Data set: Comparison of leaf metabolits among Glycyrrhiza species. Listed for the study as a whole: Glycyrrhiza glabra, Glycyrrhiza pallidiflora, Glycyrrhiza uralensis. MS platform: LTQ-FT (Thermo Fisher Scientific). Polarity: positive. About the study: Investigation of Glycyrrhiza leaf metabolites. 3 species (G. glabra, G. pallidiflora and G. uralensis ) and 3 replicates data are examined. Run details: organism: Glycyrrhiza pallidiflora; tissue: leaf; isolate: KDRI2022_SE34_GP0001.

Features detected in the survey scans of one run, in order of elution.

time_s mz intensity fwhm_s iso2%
1759 235.181 9.5e4 10 -
1759 476.177 2.7e4 10 -
1759 493.192 2.6e4 7 -
1759 611.288 1.8e4 64 -
1761 595.166 2.5e4 40 -
1761 586.253 1.8e4 15 -
1763 510.218 3.1e4 10 -
1764 515.174 3.6e4 10 -
1764 810.400 3.5e4 171 -
1764 493.192 2.8e4 8 -
1766 413.215 5.4e4 12 -
1766 391.233 5.0e4 11 -
1766 408.259 4.8e4 9 -
1767 475.218 9.8e4 9 -
1767 471.090 2.3e4 9 -
1769 449.094 2.3e4 9 -
1770 308.001 6.6e4 32 -
1770 271.188 2.8e4 30 -
1772 607.308 4.0e4 8 -
1773 267.567 1.0e5 5 -
1773 309.999 3.7e4 8 -
1773 379.039 2.9e4 8 -
1774 380.032 6.4e4 22 -
1774 611.161 3.4e4 14 -
1774 1031.338 2.6e4 11 -
1774 267.564 2.3e4 7 -
1774 619.098 2.1e4 14 -
1776 267.573 9.1e4 11 -
1776 557.106 7.9e4 12 -
1776 267.571 6.3e4 11 -
1776 821.188 6.0e4 5 -
1776 328.076 3.9e4 8 -
1776 517.134 3.7e4 11 -
1776 1069.253 3.6e4 8 -
1776 1143.419 3.1e4 12 -
1776 1091.188 2.6e4 9 -
1776 499.124 2.4e4 11 -
1776 278.564 2.3e4 9 -
1776 534.642 1.8e4 7 -
1776 725.248 1.8e4 5 -
1777 267.575 6.3e4 12 -
1777 235.177 5.9e4 85 -
1777 378.032 2.9e4 181 -
1777 267.577 2.8e4 11 -
1778 811.403 1.8e4 22 -
1781 640.318 4.8e4 11 -
1781 749.155 2.2e4 7 -
1781 623.291 2.0e4 10 -
1782 411.199 6.0e4 6 -
1782 727.173 5.6e4 10 -
1782 645.273 3.7e4 12 -
1782 591.205 2.1e4 8 -
1782 651.156 1.9e4 8 -
1785 415.157 2.9e4 6 -
1790 579.171 8.6e4 10 -
1790 410.202 5.1e4 12 -
1790 621.216 2.5e4 12 -
1790 616.260 2.0e4 10 -
1790 697.162 1.9e4 9 -
1791 499.215 5.4e4 15 -
1791 494.260 5.2e4 12 -
1791 498.161 3.2e4 9 -
1791 503.116 2.7e4 10 -
1792 459.223 2.5e4 13 -
1792 600.229 2.3e4 14 -
1796 355.174 7.8e4 6 -
1796 465.103 3.0e4 10 -
1796 725.188 2.6e4 19 -
1796 713.156 2.0e4 11 -
1797 477.233 2.9e4 17 -
1797 417.118 2.3e4 10 -
1797 333.191 1.9e4 10 -
1797 355.164 1.9e4 10 -
1799 355.173 8.1e4 8 -
1799 271.188 3.3e4 38 -
1801 380.032 7.0e4 19 -
1801 350.217 5.4e4 13 -
1801 591.171 5.2e4 10 -
1801 379.099 2.5e4 7 -
1802 473.200 7.0e4 11 -
1802 549.161 6.4e4 8 -
1802 377.042 4.4e4 7 -
1802 408.259 2.9e4 11 -
1804 451.218 8.6e4 11 -
1804 468.244 5.7e4 11 -
1804 413.215 2.8e4 11 -
1805 599.174 5.6e4 10 -
1805 309.998 5.3e4 34 -
1805 635.314 4.1e4 10 -
1805 379.100 3.6e4 10 -
1805 565.156 3.1e4 11 -
1805 687.417 2.0e4 11 -
1805 369.152 1.9e4 10 -
1807 374.145 5.8e4 13 -
1807 364.197 2.2e4 11 -
1809 377.042 4.4e4 6 -
1809 775.209 2.7e4 6 -
1809 492.238 2.7e4 14 -
1809 453.176 2.7e4 9 -
1809 625.276 2.3e4 14 -
1809 559.170 2.0e4 8 -
1810 308.001 6.4e4 58 -
1810 492.228 6.0e4 11 -
1810 971.412 5.3e4 6 -
1810 497.183 4.7e4 9 -
1810 966.456 4.4e4 8 -
1810 497.194 3.6e4 8 -
1810 475.202 3.4e4 11 -
1810 457.193 2.9e4 9 -
1810 1209.352 1.9e4 6 -
1812 1107.355 8.9e4 9 17
1812 465.103 5.4e4 5 -
1812 1238.343 4.1e4 9 -
1812 316.564 3.1e4 9 -
1812 867.241 2.2e4 9 -
1813 1085.372 8.7e4 9 17
1815 305.572 6.2e4 18 -
1815 305.570 6.1e4 18 -
1815 345.571 4.7e4 6 -
1815 437.142 2.8e4 7 -
1815 203.715 2.3e4 19 -
1815 303.044 2.2e4 18 -
1816 465.104 8.8e4 13 -
1816 1243.258 2.4e4 13 -
1818 303.050 9.6e4 13 -
1818 203.720 6.2e4 7 -
1818 306.071 4.7e4 13 -
1818 432.187 3.5e4 16 -
1819 380.032 7.5e4 23 -
1819 203.718 5.9e4 10 -
1819 1240.292 3.9e4 15 -
1819 437.143 2.8e4 7 -
1819 1025.316 2.0e4 15 -
1821 203.717 6.9e4 12 -
1821 204.052 3.2e4 16 -
1821 611.198 2.1e4 7 -
1821 610.661 1.9e4 15 -
1822 935.214 9.7e4 15 -
1822 203.723 4.0e4 6 -
1822 630.125 3.4e4 10 -
1822 316.564 2.9e4 7 -
1822 1246.307 2.6e4 18 -
1822 1243.354 2.4e4 19 -
1822 622.648 2.0e4 12 -
1823 630.108 4.1e4 18 -
1823 316.571 3.4e4 21 -
1825 345.571 7.1e4 14 -
1826 1219.436 2.1e4 23 -
1828 473.141 4.2e4 6 -
1828 695.114 2.1e4 11 -
1828 411.199 1.8e4 8 -
1830 533.127 3.7e4 11 -
1830 528.172 3.3e4 10 -
1830 490.228 2.9e4 11 -
1830 495.184 2.8e4 10 -
1830 1083.297 2.6e4 10 -
1830 1061.314 2.3e4 8 -
1830 550.134 2.3e4 8 -
1830 289.107 2.0e4 8 -
1831 451.160 6.1e4 7 -
1831 486.209 4.8e4 10 -
1831 308.002 4.6e4 7 -
1831 491.164 4.3e4 11 -
1831 469.182 3.7e4 11 -
1831 286.084 3.3e4 9 -
1831 817.242 3.3e4 8 -
1831 381.036 1.9e4 17 -
1833 473.142 9.4e4 9 -
1833 918.341 3.1e4 6 -
1833 468.172 2.2e4 10 -
1833 665.282 2.1e4 11 -
1833 345.572 2.1e4 11 -
1834 990.399 2.0e4 9 -
1834 995.354 1.9e4 8 -
1834 759.215 1.9e4 9 -
1836 377.042 4.1e4 6 -
1836 309.999 3.8e4 8 -
1836 545.180 1.9e4 11 -
1838 503.192 8.1e4 11 -
1838 433.113 7.2e4 12 -
1838 538.229 5.3e4 11 -
1838 543.184 3.5e4 11 -
1838 523.218 3.1e4 11 -
1838 540.225 2.1e4 12 -
1838 311.995 1.9e4 17 -
1839 271.188 3.3e4 61 -
1841 663.154 2.9e4 11 -
1841 579.150 2.0e4 8 -
1844 380.032 6.5e4 19 -
1844 447.129 2.7e4 11 -
1845 600.266 5.2e4 11 -
1845 799.158 4.2e4 14 -
1845 605.221 4.0e4 12 -
1845 557.257 2.6e4 13 -
1845 552.302 2.0e4 9 -
1845 811.920 2.0e4 48 -
1847 235.181 9.3e4 6 -
1847 591.171 3.9e4 11 -
1847 535.137 1.9e4 8 -
1849 733.196 7.1e4 9 -
1849 557.127 5.0e4 11 -
1849 711.180 3.9e4 9 -
1849 535.125 3.2e4 11 -
1850 811.420 4.9e4 53 -
1850 377.042 4.4e4 19 -
1850 494.260 2.4e4 14 -
1850 499.215 2.1e4 17 -
1850 800.161 1.8e4 12 -
1851 457.241 8.9e4 10 -
1851 435.259 7.0e4 10 -
1851 492.244 4.3e4 11 -
1851 579.135 3.8e4 10 -
1853 497.200 4.7e4 16 -
1853 452.286 3.0e4 11 -
1853 419.188 2.8e4 6 -
1856 475.218 4.9e4 16 -
1856 414.234 4.2e4 10 -
1856 419.189 4.0e4 8 -
1858 705.295 2.1e4 13 -
1859 379.039 3.3e4 40 -
1861 829.218 2.2e4 13 -
1861 509.180 2.0e4 8 -
1861 236.184 1.9e4 21 -
1861 824.263 1.8e4 11 -
1864 542.223 4.5e4 11 -
1864 543.241 3.2e4 14 -
1864 521.260 2.7e4 11 -
1864 525.197 2.1e4 8 -
1866 547.179 3.0e4 11 -
1866 538.286 2.3e4 14 -
1869 433.100 2.1e4 13 -
1869 433.110 1.9e4 22 -
1870 475.218 6.5e4 14 -
1870 492.244 4.4e4 11 -
1870 575.210 2.0e4 6 -
1872 549.161 5.7e4 11 -
1873 216.090 3.6e4 7 -
1874 434.133 9.4e4 5 -
1874 906.399 1.8e4 11 -
1876 409.183 3.1e4 14 -
1876 911.353 2.1e4 8 -
1877 216.090 6.9e4 11 -
1877 218.567 4.7e4 11 -
1877 325.113 4.1e4 10 -
1877 348.129 3.5e4 11 -
1877 423.170 3.4e4 9 -
1877 216.093 3.3e4 15 -
1877 218.571 3.1e4 14 -
1877 289.092 2.1e4 9 -
1877 1281.412 2.0e4 13 -
1877 867.211 1.9e4 11 -
1878 1265.447 1.0e5 10 25
1878 415.148 9.1e4 13 -
1878 477.139 9.1e4 11 -
1878 1260.492 9.0e4 9 -
1878 1243.465 8.1e4 9 -
1878 1023.434 7.9e4 14 -
1878 397.139 7.7e4 13 -
1878 380.032 7.6e4 16 -
1878 1055.364 5.5e4 10 -
1878 425.635 4.9e4 11 -
1878 307.096 4.8e4 13 -
1878 216.094 4.6e4 11 -
1878 414.645 4.5e4 6 -
1878 425.648 4.4e4 10 -
1878 414.657 4.3e4 10 -
1878 423.158 4.0e4 9 -
1878 425.644 3.9e4 10 -
1878 721.243 3.9e4 9 -
1878 848.270 3.8e4 10 -
1878 307.100 3.3e4 11 -
1878 423.166 3.1e4 9 -
1878 414.654 3.0e4 11 -
1878 216.095 3.0e4 11 -
1878 848.240 3.0e4 9 -
1878 1263.442 2.5e4 7 -
1878 610.211 2.3e4 7 -
1878 707.300 2.3e4 9 -
1878 218.572 2.2e4 14 -
1878 425.654 2.2e4 11 -
1878 474.197 2.0e4 10 -
1878 276.432 2.0e4 7 -
1878 268.084 1.9e4 15 -
1878 426.145 1.9e4 9 -
1880 721.221 2.6e4 10 -
1880 641.199 2.5e4 10 -
1880 1105.374 2.2e4 10 -
1880 625.276 2.1e4 34 -
1882 434.635 7.8e4 14 -
1882 851.319 6.7e4 10 -
1882 641.183 3.9e4 11 -
1882 218.569 3.8e4 17 -
1882 415.166 3.3e4 15 -
1882 873.278 3.0e4 15 -
1882 397.155 2.8e4 11 -
1882 669.239 2.4e4 13 -
1882 691.222 2.2e4 10 -
1882 658.198 2.1e4 10 -
1882 459.124 2.1e4 16 -
1882 469.354 2.0e4 32 -
1883 380.032 6.2e4 16 -
1883 867.261 4.7e4 15 -
1883 434.121 2.6e4 15 -
1883 663.154 2.3e4 7 -
1883 686.266 2.3e4 11 -
1883 218.573 2.1e4 10 -
1884 1017.492 2.7e4 18 -
1884 236.184 2.0e4 27 -
1886 783.163 4.4e4 10 -
1886 247.570 2.5e4 7 -
1890 707.216 4.2e4 13 -
1890 525.364 3.9e4 13 -
1892 702.261 4.6e4 13 -
1893 565.156 5.4e4 10 -
1893 535.203 5.3e4 12 -
1893 665.208 2.7e4 17 -
1894 434.202 6.8e4 12 -
1894 439.158 6.5e4 10 -
1894 725.187 4.5e4 19 -
1894 477.232 2.9e4 6 -
1896 488.088 4.8e4 15 -
1896 379.039 3.1e4 26 -
1896 271.188 2.9e4 35 -
1896 303.050 2.6e4 9 -
1896 435.165 2.3e4 6 -
1896 609.182 2.2e4 9 -
1897 487.079 2.9e4 16 -
1897 597.218 2.1e4 10 -
1897 1061.315 1.9e4 7 -
1899 681.201 2.1e4 10 -
1899 619.190 1.8e4 7 -
1900 235.181 9.8e4 6 -
1900 477.233 8.0e4 9 -
1900 494.260 6.3e4 10 -
1900 499.215 6.1e4 10 -
1900 377.042 4.9e4 27 -
1900 409.184 2.1e4 10 -
1902 293.055 2.3e4 13 -
1902 475.218 2.0e4 17 -
1903 298.078 2.4e4 6 -
1905 596.158 9.2e4 10 -
1905 487.069 4.2e4 30 -
1906 614.140 6.4e4 13 -
1906 549.108 6.2e4 16 -
1906 287.055 5.9e4 14 -
1906 846.189 4.6e4 14 -
1906 1073.377 2.0e4 26 -
1908 297.581 5.2e4 11 -
1908 298.085 5.0e4 13 -
1908 297.586 4.6e4 13 -
1908 1076.289 3.6e4 11 -
1908 465.077 2.8e4 10 -
1908 465.081 2.8e4 11 -
1908 781.659 2.6e4 11 -
1908 487.093 2.3e4 28 -
1908 540.623 1.9e4 14 -
1909 297.577 1.0e5 11 -
1909 297.583 1.0e5 10 -
1909 303.050 7.2e4 14 -
1909 617.123 7.2e4 16 -
1909 1206.352 6.3e4 11 25
1909 488.088 5.0e4 7 -
1909 298.084 4.9e4 9 -
1909 297.573 4.1e4 11 -
1909 1081.168 3.6e4 16 -
1909 297.574 3.4e4 13 -
1909 232.548 3.2e4 13 -
1909 308.574 2.6e4 16 -
1909 1078.237 2.6e4 10 -
1909 414.234 2.6e4 13 -
1909 232.552 2.4e4 16 -
1909 1143.266 2.3e4 8 -
1909 297.589 2.1e4 11 -
1909 1059.188 1.9e4 11 -
1910 449.108 7.3e4 14 -
1910 929.200 7.2e4 13 20
1910 380.032 7.2e4 17 -
1910 617.138 7.1e4 16 -
1910 232.547 4.0e4 13 -
1910 484.077 2.4e4 26 -
1910 303.044 2.4e4 11 -
1910 1013.205 2.1e4 10 -
1910 951.122 2.0e4 16 -
1912 419.189 3.7e4 10 -
1912 359.131 2.2e4 8 -
1912 232.554 2.1e4 11 -
1913 337.574 4.1e4 16 -
1913 354.176 3.6e4 15 -
1913 781.156 3.4e4 13 -
1913 1081.214 3.0e4 16 -
1913 448.218 2.7e4 10 -
1913 951.159 2.1e4 13 -
1915 453.173 3.8e4 9 -
1915 293.055 2.0e4 13 -
1916 359.131 2.7e4 6 -
1916 449.178 2.3e4 6 -
1918 308.001 5.5e4 9 -
1918 533.259 2.4e4 11 -
1919 377.042 4.6e4 10 -
1919 379.039 3.2e4 21 -
